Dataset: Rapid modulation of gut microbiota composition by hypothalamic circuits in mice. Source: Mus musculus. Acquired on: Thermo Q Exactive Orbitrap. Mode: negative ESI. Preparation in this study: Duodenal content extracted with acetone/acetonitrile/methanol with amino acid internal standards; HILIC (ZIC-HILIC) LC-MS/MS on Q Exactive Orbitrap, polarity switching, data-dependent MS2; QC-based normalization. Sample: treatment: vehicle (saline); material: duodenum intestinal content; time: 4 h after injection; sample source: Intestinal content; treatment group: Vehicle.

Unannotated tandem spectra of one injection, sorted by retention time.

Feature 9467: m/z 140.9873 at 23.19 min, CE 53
57.0492 <52> 70.0684 <65> 83.0794 <75> 91.9922 <100>

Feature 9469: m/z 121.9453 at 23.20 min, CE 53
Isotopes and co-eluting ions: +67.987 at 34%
61.9883 <100> 91.9903 <17> 94.0309 <39>

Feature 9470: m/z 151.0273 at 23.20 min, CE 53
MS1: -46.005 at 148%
66.3081 <57> 74.0663 <52> 89.5139 <64> 91.9899 <85> 93.2582 <55> 151.0279 <100>

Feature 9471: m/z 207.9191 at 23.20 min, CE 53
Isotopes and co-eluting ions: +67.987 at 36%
61.9883 <100> 70.6989 <16> 71.6981 <16> 74.6577 <15> 75.7489 <16> 87.9261 <18> 117.2341 <19>

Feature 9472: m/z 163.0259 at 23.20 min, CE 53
55.7125 <20> 56.1765 <21> 58.6992 <17> 61.6430 <24> 61.9884 <100> 89.4392 <24> 98.8279 <22> 142.2607 <23>

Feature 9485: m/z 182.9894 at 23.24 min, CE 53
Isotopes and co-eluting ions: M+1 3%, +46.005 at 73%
68.9959 <100> 112.9871 <23>

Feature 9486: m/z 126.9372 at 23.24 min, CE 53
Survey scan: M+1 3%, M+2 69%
70.1083 <6> 73.9912 <6> 82.9465 <100>

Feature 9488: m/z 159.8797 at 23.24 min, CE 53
61.9883 <100> 91.9922 <19> 141.8692 <60> 159.8799 <63>

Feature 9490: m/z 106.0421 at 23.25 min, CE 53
52.1518 <66> 57.2871 <79> 59.1635 <74> 66.0592 <76> 99.8697 <90> 102.7706 <100>

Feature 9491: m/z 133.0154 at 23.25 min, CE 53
68.9958 <100> 71.0140 <21> 115.0053 <19>

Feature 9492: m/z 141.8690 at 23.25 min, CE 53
55.3045 <77> 91.9906 <93> 103.7614 <87> 111.5423 <100> 111.9041 <92> 123.1002 <92>

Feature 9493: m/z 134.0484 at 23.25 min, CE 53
53.3126 <23> 53.6701 <22> 55.4272 <20> 60.8185 <19> 65.1504 <21> 67.0355 <22> 107.0373 <58> 134.0482 <100>
